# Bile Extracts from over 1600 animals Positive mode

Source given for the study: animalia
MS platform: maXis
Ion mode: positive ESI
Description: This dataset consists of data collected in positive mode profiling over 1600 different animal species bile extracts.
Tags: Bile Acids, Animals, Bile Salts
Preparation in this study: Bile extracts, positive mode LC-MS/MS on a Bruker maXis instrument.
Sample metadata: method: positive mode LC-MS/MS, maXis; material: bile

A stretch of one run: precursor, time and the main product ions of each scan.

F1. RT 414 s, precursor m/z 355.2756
strong (>30%): 355.2794 184.0740
medium (5-30%): 266.2657 265.2732 265.2388 264.2501 257.2669 231.1669 185.0748 133.0662 119.0883 119.0528 102.0479
weak (<5%): 351.3087 276.9344 250.2564 194.1627 138.1365 107.0714

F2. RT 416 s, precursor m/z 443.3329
strong (>30%): 443.3364
medium (5-30%): 426.3154 425.2901 329.1418 298.9525 215.1103 207.1422 199.0354 189.1595 187.1463 173.1326 163.1469 145.0972 111.1162 107.0915

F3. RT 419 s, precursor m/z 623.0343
strong (>30%): 623.0321 558.0149 540.0039 477.9891
medium (5-30%): 541.0141 476.9923 475.9922 457.9796 455.9845 415.9695 413.9778 411.9873 395.9576 393.9673 391.9749 373.9607 353.9521 351.9612 333.9494 331.9536 309.9499 291.9381 289.9413 287.9514 269.9429
weak (<5%): 478.9965 290.9262 184.0741

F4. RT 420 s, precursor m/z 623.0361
strong (>30%): 623.0287 558.0146 540.0057 477.9915
medium (5-30%): 541.0042 478.9884 475.9896 457.9860 455.9890 415.9738 413.9787 395.9572 393.9701 391.9741 353.9539 351.9615 331.9509 311.9441 292.9194 291.9349 290.9286 289.9454 269.9353 204.9767
weak (<5%): 477.8889 456.9743 414.9633 373.9528 352.9422 349.9640 333.9451 329.9581

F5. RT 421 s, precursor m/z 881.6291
strong (>30%): 414.2980
medium (5-30%): 846.6358 433.3167 432.2940 432.2572 421.2324 415.3014 415.2635 415.2354 397.2921 340.2808 339.2629 321.2512 306.1817 304.1855 278.1657 201.1600 184.0695 142.9376
weak (<5%): 846.5580 368.6934 338.2538 335.2334 318.2072 307.1224 211.1476 125.0978

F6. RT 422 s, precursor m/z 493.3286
strong (>30%): 493.3255
medium (5-30%): 184.0724
weak (<5%): 313.2830 274.8752 104.1021

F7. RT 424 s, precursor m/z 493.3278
strong (>30%): 493.3270
medium (5-30%): 184.0761
weak (<5%): 491.3134 464.2240 353.1781 161.1275 147.1160 146.9830 109.1005 104.0996

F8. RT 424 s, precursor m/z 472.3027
strong (>30%): 472.2993
medium (5-30%): 397.2749 217.1594 200.1478 199.1404 193.1604 189.1626 184.0738 175.1564 149.0980 95.0860
weak (<5%): 470.2806 469.3446 455.2832 435.3299 337.2582 311.2691 309.2410 247.1790 246.1425 241.1739 215.1806 213.1311 201.1587 200.9652 191.1433 187.1314 185.1319 173.1315 171.0886 161.1243 159.1158 157.1052 147.0927 107.0924 105.0755

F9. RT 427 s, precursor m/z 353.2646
strong (>30%): 264.2706 184.0748
medium (5-30%): 353.2632 338.2777 265.2708 185.0733 169.1425 149.0409 124.9987 119.0490 109.0738 108.0762 94.9969
weak (<5%): 131.0011 110.1027

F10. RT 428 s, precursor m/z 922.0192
strong (>30%): 473.3205 472.3080 472.2713 301.1334 184.0666
medium (5-30%): 446.9120 184.0224

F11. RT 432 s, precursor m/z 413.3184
strong (>30%): 413.3221
medium (5-30%): 339.2618 217.1003 213.1665 177.1275 121.1061
weak (<5%): 362.7629 269.2339 212.1300 198.0701 190.1620 143.1248

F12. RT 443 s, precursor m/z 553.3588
strong (>30%): 494.3293 493.3295
medium (5-30%): 534.3613 495.3369 495.2992 494.2587 465.2234 454.2956 184.0697 149.1286
weak (<5%): 496.3443 494.1703 493.2204

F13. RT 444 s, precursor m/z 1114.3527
strong (>30%): 494.3266 493.3311
medium (5-30%): 644.0120 643.9589 493.2089 226.9512
weak (<5%): 906.8653 577.5093 495.3425 418.9150

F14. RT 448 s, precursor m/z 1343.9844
strong (>30%): 463.3188
medium (5-30%): 905.6646 904.6319 904.5598 903.6526 903.5446 725.5609 504.3434 481.3401 465.3238 464.3146
weak (<5%): 904.5112 481.3015 464.2440 463.1496

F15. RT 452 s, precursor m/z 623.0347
strong (>30%): 623.0377 558.0192 540.0053 477.9897
medium (5-30%): 541.0056 475.9946 457.9903 455.9907 416.9545 415.9653 413.9674 393.9778 391.9775 373.9577 353.9548 351.9534 333.9496 331.9549 292.9228 291.9408 290.9221 289.9463 245.9349
weak (<5%): 559.0187 414.9577 349.9591 311.9539 309.9446 268.9874 247.9290

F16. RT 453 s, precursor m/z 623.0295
strong (>30%): 623.0323 558.0163 540.0040 477.9899
medium (5-30%): 559.0247 541.0048 540.9699 539.8840 478.9827 475.9909 457.9881 455.9838 415.9720 413.9716 395.9705 393.9682 373.9599 353.9562 352.9401 351.9629 351.9307 331.9508 329.9618 311.9468 309.9568 292.9242 291.9339 290.9304 289.9391 269.9303 267.9461 204.9713 185.9464 184.0746 168.0024
weak (<5%): 349.9681

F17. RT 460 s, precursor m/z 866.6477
strong (>30%): 415.3009 414.2985 381.3150
medium (5-30%): 450.3110 433.2897 432.3083 414.2047 382.3194 364.3159 363.3017 339.2701 184.0732
weak (<5%): 399.3208 397.2870 271.2059 149.1373

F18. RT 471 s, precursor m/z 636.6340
strong (>30%): 264.2664
medium (5-30%): 618.6201 282.2802 265.2667 264.2154 252.2629 250.2551 226.9532 211.2081 184.0643 158.9671
weak (<5%): 620.6004 458.3012 283.2789 264.1909 238.2375 171.0810

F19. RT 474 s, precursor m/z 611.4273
strong (>30%): 611.4262
medium (5-30%): 201.0730 200.9509
weak (<5%): 609.3641 609.2686 494.2843 281.2371 276.2030 232.9160 184.0696 174.9640 135.0020

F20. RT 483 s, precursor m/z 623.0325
strong (>30%): 623.0356 558.0210 540.0101 477.9919 475.9977
medium (5-30%): 557.9385 540.9995 478.9957 477.8845 476.9976 457.9882 455.9887 415.9669 413.9784 395.9626 393.9709 391.9758 373.9358 371.9489 354.9479 353.9495 351.9657 333.9371 332.9478 331.9453 329.9523 289.9453 285.9472 274.9217 216.9212 184.0692 125.9937
weak (<5%): 349.9667 248.9677 190.9737 168.0016

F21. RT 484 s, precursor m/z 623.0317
strong (>30%): 623.0336 558.0223 540.0087 477.9929
medium (5-30%): 602.0333 541.0184 475.9888 475.9367 457.9478 456.9820 455.9891 416.9477 415.9738 413.9747 395.9672 393.9733 373.9617 353.9508 352.9418 352.9248 351.9393 333.9489 331.9514 329.9533 308.9377 290.9248 289.9409 287.9429 274.9453 226.9530 208.9670
weak (<5%): 542.0103 457.9760 247.9283 204.9763 99.9951

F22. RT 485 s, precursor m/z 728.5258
strong (>30%): 184.0728 146.9814
medium (5-30%): 728.5249 670.4582 669.4939 669.4513 668.4995 658.5998 546.4510 545.4537 544.4840 543.4844 542.4995 524.4797 524.4371 523.4807 494.2605 200.9505 185.0776 164.9929
weak (<5%): 667.4918 542.4187 523.3936 441.2143 329.2548 301.1484 226.9490

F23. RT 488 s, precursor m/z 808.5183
strong (>30%): 184.0726
medium (5-30%): 749.5297 749.4846 681.5252 527.2711 527.1896 526.2601 386.8683 341.2874 226.9500 216.9405 207.9938 200.9478 185.0713 164.9948 146.9801
weak (<5%): 655.6267 534.8346 527.2333 506.3544 448.2136 420.8867 310.9285 244.9799 207.9593 175.0314 123.0456 120.9634

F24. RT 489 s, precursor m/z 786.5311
strong (>30%): 184.0732
medium (5-30%): 486.2581 185.0751 148.0046
weak (<5%): 661.5043 603.5227 226.9500

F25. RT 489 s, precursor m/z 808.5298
strong (>30%): 526.2544 184.0715
medium (5-30%): 806.5008 751.5665 750.4310 707.4051 622.4656 621.5121 527.2606 527.2185 526.1942 270.9775 226.9492 208.0002 200.9488 186.0689 185.0738 146.9790
weak (<5%): 805.5457 749.4750 627.4882 354.2952 286.9622 222.0828 216.9226

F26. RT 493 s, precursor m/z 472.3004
strong (>30%): 472.3027
medium (5-30%): 454.3016 454.2480 413.2676 200.9515
weak (<5%): 448.1897 397.2788

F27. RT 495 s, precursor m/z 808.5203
strong (>30%): 808.5272 526.2501 184.0732
medium (5-30%): 806.5012 804.4977 753.5772 745.4846 695.4991 626.5381 625.5371 605.5516 604.5358 528.2584 527.2754 526.1884 494.3084 268.9264 226.9579 218.9188 216.9292 208.0011 200.9517 186.0927 158.9642 146.9775 134.9982 123.1072 120.9664

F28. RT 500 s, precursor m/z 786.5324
strong (>30%): 184.0720
medium (5-30%): 661.5195 504.2702 487.2602 486.2671 200.9535 185.0766 148.0018
weak (<5%): 728.5218 361.2432

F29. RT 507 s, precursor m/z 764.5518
strong (>30%): 184.0732
medium (5-30%): 563.1496 494.2594 465.2837 464.2776 339.2557 286.9662 226.9451 216.9410 161.1367 148.0044
weak (<5%): 495.2698 243.1639 200.9502 146.9866

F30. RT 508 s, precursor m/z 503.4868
strong (>30%): 503.4912
medium (5-30%): 184.8921 128.9473
weak (<5%): 215.1236
